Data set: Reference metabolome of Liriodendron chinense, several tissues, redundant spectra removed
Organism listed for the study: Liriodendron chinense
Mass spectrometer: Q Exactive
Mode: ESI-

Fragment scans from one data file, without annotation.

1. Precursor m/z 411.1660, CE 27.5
mz,intensity
58.0047,4
59.0125,91
71.0126,44
85.0282,5
89.0232,73
101.0232,41
113.0233,15
119.0339,62
123.0440,9
134.0363,100
135.0396,4
143.0344,7
151.0391,69
161.0449,7
179.0553,46
231.1018,6
313.0929,12
411.1649,10

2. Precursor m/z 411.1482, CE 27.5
mz,intensity
58.9947,14
59.0125,5
74.9897,2
102.9847,100
120.9954,9
163.0062,6
235.1336,6
281.1217,8

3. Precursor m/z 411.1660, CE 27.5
mz,intensity
59.0125,94
71.0126,38
85.0284,3
89.0232,39
101.0232,29
113.0233,7
119.0339,27
123.0439,6
134.0363,16
148.0519,4
150.0311,3
151.0392,27
179.0554,11
203.1070,22
231.1022,17
313.0927,4
383.1707,5
411.1660,100

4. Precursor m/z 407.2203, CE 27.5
mz,intensity
78.9577,100
96.9684,9
150.9797,2
152.9949,82
171.0056,62
407.2199,3

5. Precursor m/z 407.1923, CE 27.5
mz,intensity
59.0125,93
71.0125,18
85.0282,10
89.0232,10
101.0232,16
149.0446,14
158.0364,8
159.0442,16
161.0449,9
171.1017,10
173.0598,9
187.0756,35
202.0628,8
275.0925,100
276.0956,10
347.1708,24
365.1808,31
407.1913,32

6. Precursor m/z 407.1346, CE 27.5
mz,intensity
105.0331,7
121.0283,6
133.0285,67
134.0363,84
135.0444,16
137.0235,44
139.0390,16
149.0448,9
177.0185,54
178.0263,100
179.0331,12
231.1026,9
265.0718,6
266.0793,5
275.0927,61
276.0960,5
310.0687,13
407.1356,5

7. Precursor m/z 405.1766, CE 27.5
mz,intensity
59.0125,34
71.0126,10
73.0282,7
85.0282,4
89.0231,4
101.0233,9
113.0235,6
139.1120,18
149.0443,4
161.0446,2
181.1228,12
183.1020,24
199.1337,5
225.1128,8
243.1235,100
244.1274,7
285.1344,2
405.1755,4

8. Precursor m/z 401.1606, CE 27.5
mz,intensity
59.0126,9
109.9998,9
121.0285,24
125.9949,7
137.0235,25
137.9950,12
153.0184,96
163.0393,44
168.0420,100
177.0187,30
178.0266,21
178.0627,36
181.0498,7
192.0422,41
193.0497,10
193.0863,25
207.0657,55
401.1606,35

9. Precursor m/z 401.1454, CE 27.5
mz,intensity
59.0125,22
71.0125,7
73.0281,4
85.0281,3
101.0231,5
113.0233,4
121.0286,3
123.0442,4
135.0442,10
136.0521,28
151.0391,4
151.0755,14
161.0444,3
195.0656,100
196.0688,5
269.1029,93
270.1060,7
401.1440,10

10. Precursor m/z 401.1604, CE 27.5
mz,intensity
59.0124,8
110.0003,7
121.0284,22
125.0235,7
135.0442,8
137.0235,25
137.9948,10
153.0184,91
163.0391,47
168.0419,100
177.0185,27
178.0266,21
178.0628,40
192.0420,34
193.0497,9
193.0861,36
207.0656,56
401.1597,24

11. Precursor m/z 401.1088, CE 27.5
mz,intensity
87.0075,65
163.0392,15
164.0471,14
166.0265,8
176.0473,10
178.0624,16
179.0350,11
179.0704,41
181.0498,10
191.0342,10
194.0580,13
209.0812,15
265.0716,76
277.0716,21
295.0821,53
325.0920,10
355.1015,14
401.1089,100

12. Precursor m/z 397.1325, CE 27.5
mz,intensity
90.9847,100

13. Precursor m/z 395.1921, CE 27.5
mz,intensity
55.0176,5
57.0332,4
59.0125,37
71.0125,53
73.0282,31
83.0125,11
85.0282,30
87.0074,4
89.0232,13
99.0075,11
101.0232,61
113.0233,21
159.0289,5
161.0446,19
263.1498,100
264.1531,8
374.1103,4
395.1919,81

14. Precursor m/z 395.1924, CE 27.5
mz,intensity
55.0175,4
57.0331,4
59.0125,100
71.0126,36
73.0282,26
83.0126,9
85.0283,20
89.0233,8
95.0127,4
99.0075,12
101.0233,43
113.0234,18
135.0440,3
161.0447,16
191.0560,6
263.1502,71
264.1537,5
395.1924,80

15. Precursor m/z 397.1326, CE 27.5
mz,intensity
59.0125,3
90.9847,100

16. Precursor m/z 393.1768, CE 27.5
mz,intensity
57.0333,100
59.0125,92
71.0125,10
73.0281,5
85.0283,6
99.0440,82
101.0233,24
113.0232,4
125.0235,28
149.0234,5
150.0314,14
161.0451,3
165.0550,18
182.0210,6
191.0554,5
195.0663,11
197.0448,10
249.1346,18

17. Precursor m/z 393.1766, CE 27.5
mz,intensity
57.0332,24
59.0125,88
71.0125,100
73.0282,43
83.0126,16
85.0282,37
89.0232,54
99.0076,28
99.0440,15
101.0232,86
113.0233,40
125.0961,32
149.0445,24
161.0449,24
187.0970,21
191.0554,19
261.1342,81
393.1761,55

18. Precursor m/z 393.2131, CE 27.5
mz,intensity
59.0125,100

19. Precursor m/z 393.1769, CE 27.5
mz,intensity
55.0176,3
57.0333,2
59.0126,31
71.0126,39
73.0282,21
83.0126,7
85.0283,18
89.0232,8
95.0128,3
99.0076,8
101.0233,41
113.0234,17
159.0292,4
161.0448,19
261.1344,77
262.1378,5
351.2021,3
393.1767,100

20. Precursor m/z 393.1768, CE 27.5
mz,intensity
57.0333,100
59.0125,92
71.0125,10
73.0281,5
85.0283,6
99.0440,82
101.0233,24
113.0232,4
125.0235,28
149.0234,5
150.0314,14
161.0451,3
165.0550,18
182.0210,6
191.0554,5
195.0663,11
197.0448,10
249.1346,18

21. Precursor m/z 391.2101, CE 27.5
mz,intensity
59.0125,56
111.0804,45
165.1274,8
169.1222,10
197.1175,100
198.1206,5
199.1333,5
211.1335,11
219.0996,95
220.1037,5
233.1156,43
251.1139,6
291.1960,19
293.1242,11
309.2070,90
310.2100,11
331.1889,38
375.1780,6

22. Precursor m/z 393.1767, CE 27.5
mz,intensity
59.0125,63
71.0125,13
73.0282,70
85.0282,8
93.0332,6
101.0231,12
113.0231,7
161.0451,5
173.0446,4
187.0968,28
191.0553,15
199.1329,8
201.1126,35
243.1236,11
261.1340,100
262.1378,6
351.2021,9
393.1762,40

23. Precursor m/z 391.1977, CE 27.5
mz,intensity
59.0126,100
71.0126,5
89.0233,6
101.0233,4
113.0235,2
119.0340,4
135.0444,2
161.0235,2

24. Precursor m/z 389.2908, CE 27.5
mz,intensity
59.0125,100
71.0126,4
71.0244,4
79.9563,6
80.9638,18
94.9797,5
164.9859,5
197.1181,9
225.0068,6
250.2347,4
255.2318,18
299.0443,8

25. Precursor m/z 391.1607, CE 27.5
mz,intensity
57.0332,68
59.0125,100
69.9219,5
71.0125,14
85.0282,7
89.0231,13
99.0439,52
101.0232,18
111.0803,18
113.0232,10
125.0234,21
135.0441,30
149.0445,16
161.0237,9
173.0810,25
179.0340,20
215.1281,17
311.0954,55

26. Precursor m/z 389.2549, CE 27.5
mz,intensity
57.0333,23
59.0126,6
85.0282,4
87.0076,4
93.0698,22
115.0391,4
137.0963,5
149.0446,5
155.1070,10
175.0395,4
190.0627,3
213.0916,5
231.1024,8
257.0813,18
285.2071,7
359.1503,10
371.2439,5
389.2547,100

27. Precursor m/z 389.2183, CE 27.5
mz,intensity
58.0047,6
59.0125,99
71.0126,100
72.9918,9
73.0282,14
83.0126,7
85.0283,29
89.0232,66
95.0126,8
99.0076,7
101.0233,52
113.0234,38
119.0340,28
139.0758,7
153.0910,6
155.1069,18
161.0448,18
227.1649,25

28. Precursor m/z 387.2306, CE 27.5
mz,intensity
59.0124,100
71.0125,56
89.0226,53
136.0146,31

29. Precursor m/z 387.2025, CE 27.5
mz,intensity
58.0047,5
59.0125,100
71.0125,85
72.9918,7
73.0282,11
83.0126,7
85.0282,24
89.0232,65
95.0126,5
101.0232,55
113.0233,31
119.0340,29
143.0340,6
152.0832,9
161.0447,14
179.0553,7
225.1489,7
387.2027,55

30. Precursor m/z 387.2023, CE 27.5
mz,intensity
59.0125,8
71.0125,8
73.0282,92
80.9639,5
107.0365,3
122.0601,18
131.0350,3
132.0441,4
135.0440,3
152.0708,31
158.0238,5
181.1227,7
190.0502,17
193.1593,3
222.0766,14
255.1598,100
256.1634,9
387.2025,9

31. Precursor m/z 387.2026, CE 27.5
mz,intensity
59.0125,8
71.0126,7
73.0282,77
87.0438,3
123.0805,3
131.0339,2
135.0439,2
175.1482,2
181.1225,5
193.1592,3
255.1599,100
256.1633,8
387.2014,8

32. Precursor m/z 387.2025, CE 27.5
mz,intensity
55.0176,14
57.0331,8
59.0125,65
71.0125,100
73.0282,41
83.0126,22
85.0282,55
89.0230,14
95.0126,9
99.0075,14
101.0232,93
113.0233,46
136.0157,7
151.0387,7
159.0290,8
161.0445,27
343.2130,12
387.2018,87

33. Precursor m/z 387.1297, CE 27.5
mz,intensity
59.0125,51
71.0125,29
72.9918,6
85.0282,6
89.0231,26
93.0330,7
101.0233,19
113.0231,9
119.0339,11
149.0230,4
173.0445,4
177.0185,48
191.0554,12
192.0422,62
193.0471,6
207.0657,100
208.0692,5
387.1281,5

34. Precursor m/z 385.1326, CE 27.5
mz,intensity
59.0125,3
120.9954,100
253.1440,3
385.1338,3

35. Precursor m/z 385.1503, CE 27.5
mz,intensity
57.0331,4
59.0125,46
71.0126,26
73.0282,5
85.0282,6
89.0232,20
101.0234,9
113.0233,15
119.0339,7
120.9954,100
133.1014,6
135.1170,18
146.0724,4
161.0963,30
179.1070,85
203.1076,9
223.0970,48
253.1447,11

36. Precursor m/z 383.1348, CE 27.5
mz,intensity
163.0392,2
164.0470,100
165.0505,6
179.0706,82
180.0740,5

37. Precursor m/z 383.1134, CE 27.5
mz,intensity
57.0332,6
59.0125,20
65.0019,16
83.0126,15
107.0127,22
123.0440,22
125.0234,46
151.0027,100
167.0342,35
172.0518,8
179.1071,6
187.0757,76
201.0549,14
202.0629,27
215.0707,11
231.1021,24
339.0872,22
383.1131,16

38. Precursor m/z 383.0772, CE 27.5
mz,intensity
59.0125,16
70.0694,3
71.0125,5
89.0234,4
101.0233,3
121.0284,100
122.0319,4
181.0652,4
191.0343,9
225.0553,7
251.0699,3
295.0608,10
309.2071,3
311.0923,14
313.0718,20
339.0873,17
341.1095,4
383.0765,26

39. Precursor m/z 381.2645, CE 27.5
mz,intensity
59.0124,5
78.9578,3
152.9944,3
153.1269,2
163.1125,2
165.1270,4
170.0573,3
179.1069,12
181.1226,35
182.1260,2
195.1019,3
199.1333,100
200.1365,6
215.1281,3
363.2530,4
381.2617,5

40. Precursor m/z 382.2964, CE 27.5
mz,intensity
59.0125,100
89.0231,2
101.0233,2

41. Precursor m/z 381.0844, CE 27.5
mz,intensity
59.0125,3
61.0089,19
71.0126,4
87.0075,2
89.0232,3
112.9868,4
115.0197,15
145.0134,2
149.0446,5
157.0304,44
174.0447,2
175.0410,100
176.0450,3
343.1138,3
381.0838,32

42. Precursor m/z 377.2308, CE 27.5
mz,intensity
59.0125,25
171.1018,33
277.2171,39
278.2203,4
295.2278,100
296.2305,8
317.2093,30
361.1992,7
377.2287,23

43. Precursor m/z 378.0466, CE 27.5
mz,intensity
57.0331,4
59.0124,25
61.9870,60
96.9589,100
97.0287,4
109.0281,3
117.0703,5
121.0285,10
135.0439,5
161.0224,4
165.0184,24
179.0338,4
191.0558,4
193.0150,3
247.0975,13
315.0507,39
318.1308,4
334.3406,4

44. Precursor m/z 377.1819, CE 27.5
mz,intensity
59.0125,22
85.0283,2
165.1280,3
183.1383,27
185.1176,100
186.1208,6
227.1286,9
245.1392,83
246.1427,7
377.1814,30

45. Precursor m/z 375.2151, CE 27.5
mz,intensity
59.0125,25
95.0490,39
99.9247,2
195.1386,11
223.1339,9
246.1235,11
275.2019,6
278.1135,83
279.1168,7
293.2122,100
294.2156,9
306.1336,2
315.1945,17
338.1228,11
375.2113,4

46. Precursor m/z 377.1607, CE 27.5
mz,intensity
59.0125,3
93.0335,3
121.0285,9
122.0361,3
149.0236,100
149.0440,3
150.0316,29
164.0471,20
165.0551,27
166.0602,2
167.0704,6
180.0417,2
195.0656,12
283.0966,3
314.1161,33
315.1187,4
329.1395,84
330.1426,11

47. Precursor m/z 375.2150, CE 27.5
mz,intensity
59.0125,40
71.0125,2
95.0491,3
121.1012,26
122.1038,2
171.1018,55
185.1180,2
207.0981,2
231.2114,3
275.2015,100
276.2047,8
278.1143,11
293.2122,72
294.2145,8
315.1938,41
316.1975,3
359.1826,8
375.2113,36

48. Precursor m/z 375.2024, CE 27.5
mz,intensity
59.0125,100
71.0125,3
85.0283,2
101.0234,3
161.0452,3
191.0551,3
315.1820,3

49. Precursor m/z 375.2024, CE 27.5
mz,intensity
59.0125,100
71.0125,3
85.0283,2
101.0234,3
161.0452,3
191.0551,3
315.1820,3

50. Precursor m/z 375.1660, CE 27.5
mz,intensity
59.0125,28
73.0282,3
139.1118,23
181.1227,11
183.1019,28
199.1333,8
225.1130,7
243.1235,100
244.1273,7
375.1664,8

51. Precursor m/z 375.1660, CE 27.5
mz,intensity
59.0125,28
73.0282,3
139.1118,25
181.1227,14
183.1019,28
199.1336,5
225.1125,8
243.1235,100
244.1268,6
375.1658,13

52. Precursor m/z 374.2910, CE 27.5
mz,intensity
59.0125,100
217.0030,3

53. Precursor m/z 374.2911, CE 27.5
mz,intensity
59.0125,100
217.0026,7

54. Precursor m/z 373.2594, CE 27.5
mz,intensity
57.0332,2
59.0125,15
73.0282,2
123.0074,1
123.0804,1
125.0960,2
127.1116,2
136.0157,2
137.0232,1
137.0960,2
151.0392,3
155.1069,1
171.1019,9
295.2276,1
355.2488,2
358.1054,2
371.2439,1
373.2592,100

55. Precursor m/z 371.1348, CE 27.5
mz,intensity
58.0046,5
59.0125,92
71.0125,60
72.9917,9
73.0282,5
83.0126,4
85.0281,9
89.0231,66
95.0127,4
101.0233,39
113.0235,21
119.0339,32
121.0285,6
173.0449,8
179.0558,5
191.0554,7
197.0455,5
371.1348,100

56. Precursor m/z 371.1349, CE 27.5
mz,intensity
55.0176,17
59.0125,11
71.0125,8
73.0282,5
75.0074,5
85.0282,5
89.0231,4
101.0233,7
102.9849,3
129.0183,13
135.1169,18
147.0291,22
165.0397,8
173.0446,3
179.1071,100
180.1103,5
223.0971,20
371.1361,18

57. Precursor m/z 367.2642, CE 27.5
mz,intensity
59.0124,2
133.0648,10
149.0962,80
150.0997,5
205.1592,48
206.1624,4
295.1708,3
367.2641,100

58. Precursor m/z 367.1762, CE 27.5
mz,intensity
59.0125,100

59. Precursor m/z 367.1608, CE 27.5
mz,intensity
59.0125,25
71.0125,34
73.0282,20
83.0126,9
85.0282,22
89.0231,7
99.0075,8
101.0232,41
113.0233,14
117.0334,7
134.0363,100
149.0599,6
161.0446,11
173.0447,7
191.0554,26
193.0499,82
235.1183,63
367.1606,43

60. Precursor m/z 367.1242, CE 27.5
mz,intensity
57.0330,11
59.0125,85
71.0126,19
87.0075,22
89.0231,22
93.0334,47
101.0232,12
111.0439,15
111.0802,18
129.0547,100
134.0362,85
149.0236,16
149.0444,69
155.0703,19
173.0448,73
173.0808,14
191.0556,47
193.0498,76
